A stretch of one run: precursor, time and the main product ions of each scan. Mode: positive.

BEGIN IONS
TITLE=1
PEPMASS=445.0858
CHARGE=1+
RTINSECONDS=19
84.9596 19
98.9753 221
110.9752 91
116.9860 87
128.9857 76
134.9957 15
144.9807 177
146.9964 34
158.9964 999
162.9911 90
170.9963 742
173.0120 21
174.9913 92
177.0070 340
189.0069 560
193.0021 59
200.0225 11
201.0068 91
205.0021 37
207.0177 100
212.0229 10
219.0176 822
223.0123 26
231.0178 153
237.0282 172
249.0282 308
255.0389 18
261.0288 34
265.0229 369
279.0386 651
283.0326 49
291.0386 57
297.0486 30
309.0492 162
339.0616 20
369.0705 14
END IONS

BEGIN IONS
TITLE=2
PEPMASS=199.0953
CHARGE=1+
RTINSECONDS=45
79.0543 93
81.0701 88
82.0653 72
83.0492 78
91.0543 72
93.0699 338
95.0491 838
97.0648 144
99.0440 137
99.0805 184
100.0754 65
101.0345 196
107.0856 168
109.0648 456
111.0804 647
117.0697 56
121.0649 152
123.0439 117
123.0807 90
125.0595 72
127.0753 95
135.0804 510
139.0753 967
139.1111 69
140.0464 73
141.0547 144
149.0231 149
152.0818 102
153.0545 62
153.0853 445
154.0975 383
163.0752 252
171.0764 281
181.0498 58
181.0857 465
199.0919 999
END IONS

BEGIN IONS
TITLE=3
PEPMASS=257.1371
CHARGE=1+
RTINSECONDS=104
83.0491 35
95.0490 57
95.0853 34
97.0648 34
99.0438 104
109.0647 78
111.0442 69
111.0805 55
113.0597 36
121.0640 39
123.0803 96
165.0911 47
193.0854 43
221.1168 48
239.0025 44
239.0581 57
239.1255 75
257.1356 999
END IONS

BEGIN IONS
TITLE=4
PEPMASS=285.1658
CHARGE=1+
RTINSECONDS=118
95.0492 8
97.0646 9
99.0439 6
105.0693 8
107.0854 5
133.0645 5
137.0592 9
146.0358 10
147.0804 7
149.0597 5
151.0757 6
161.0595 100
163.1109 8
165.0698 23
165.0904 6
167.0686 5
193.0641 42
194.0716 7
210.0672 23
221.0596 110
222.0678 7
225.0909 254
238.0615 20
249.1116 6
253.0857 481
254.0942 23
267.1237 10
267.1563 166
270.0876 18
285.1666 999
END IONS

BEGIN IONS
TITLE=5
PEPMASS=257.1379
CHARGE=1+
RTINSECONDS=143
91.0543 162
93.0698 182
95.0491 184
95.0854 212
97.0646 199
99.0439 488
101.0597 238
105.0695 294
109.0647 255
111.0440 119
111.0806 227
119.0857 448
123.0437 176
123.0806 224
125.0595 113
125.0958 153
133.0647 539
135.0802 184
137.0230 155
137.0596 999
137.0960 343
139.0753 130
147.0802 238
149.0960 135
165.0911 447
167.1066 113
175.0754 115
179.0334 140
193.0859 511
199.0965 264
211.0963 145
221.1174 204
229.0969 185
239.0905 268
239.1276 159
257.1353 590
END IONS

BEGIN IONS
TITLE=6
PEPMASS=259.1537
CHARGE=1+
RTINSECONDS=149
79.0543 162
81.0699 155
85.0646 126
93.0698 317
95.0489 97
95.0854 246
97.0647 593
101.0598 178
105.0697 124
107.0852 216
109.0646 102
111.0439 154
111.0803 574
119.0853 117
121.0648 106
121.1010 401
125.0958 91
127.0754 169
131.0854 168
133.1008 100
135.0803 109
139.0753 410
145.1016 180
149.0959 215
159.1165 286
163.1114 273
167.1066 166
177.1272 471
181.1219 91
187.1125 205
193.1218 85
195.1381 155
205.1223 560
223.1326 653
241.1437 127
259.1514 999
END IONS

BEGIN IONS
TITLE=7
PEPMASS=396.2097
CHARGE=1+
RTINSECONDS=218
136.0504 32
148.0504 108
149.0579 11
218.1288 801
264.1705 999
END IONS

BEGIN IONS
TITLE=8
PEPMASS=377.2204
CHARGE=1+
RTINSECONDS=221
81.0699 509
93.0698 565
95.0855 527
97.0648 406
99.0440 669
99.0805 319
105.0699 428
107.0856 758
109.0649 504
109.1012 370
111.0803 437
119.0856 444
121.1013 490
123.0805 559
125.0597 427
125.0961 999
127.1116 919
133.1010 560
135.0803 410
137.0962 339
143.0702 441
145.1015 572
147.1169 463
149.0959 490
151.1116 401
155.1066 415
159.1166 415
161.0959 350
163.1117 532
165.0908 329
165.1273 374
173.1323 360
189.1269 521
209.1173 351
359.2155 359
359.2594 319
END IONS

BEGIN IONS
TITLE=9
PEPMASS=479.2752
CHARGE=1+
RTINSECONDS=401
81.0702 28
86.9691 22
109.0049 39
136.9997 634
147.0203 51
151.9842 28
163.0145 26
175.0149 44
181.0849 29
184.0601 45
191.0107 218
193.0617 53
200.9935 135
219.0052 999
237.0166 64
273.3423 25
275.0676 93
293.0779 75
343.2200 34
349.1412 109
420.0751 28
END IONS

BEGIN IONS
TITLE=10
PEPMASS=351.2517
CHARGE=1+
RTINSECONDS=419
81.0696 51
93.0699 40
95.0858 46
97.0652 31
109.0651 28
121.1013 36
139.0752 36
181.2125 32
189.9387 35
351.2505 999
END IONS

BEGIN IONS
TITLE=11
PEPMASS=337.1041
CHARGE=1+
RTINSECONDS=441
79.9381 45
104.9774 56
248.3145 55
337.1035 999
END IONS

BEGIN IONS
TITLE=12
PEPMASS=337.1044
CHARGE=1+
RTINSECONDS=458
97.0647 57
138.0746 56
193.9758 60
337.1035 999
END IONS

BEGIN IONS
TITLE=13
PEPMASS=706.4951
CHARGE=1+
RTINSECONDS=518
111.8867 25
246.7463 33
290.1779 33
327.0783 141
383.1401 467
439.2031 758
439.2566 28
495.2649 999
551.3276 349
607.3889 238
632.8110 29
655.8243 35
663.4531 96
END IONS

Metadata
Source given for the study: Homo sapiens
Mass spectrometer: Q Exactive
Run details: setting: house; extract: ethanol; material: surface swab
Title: Homechem LCMS data
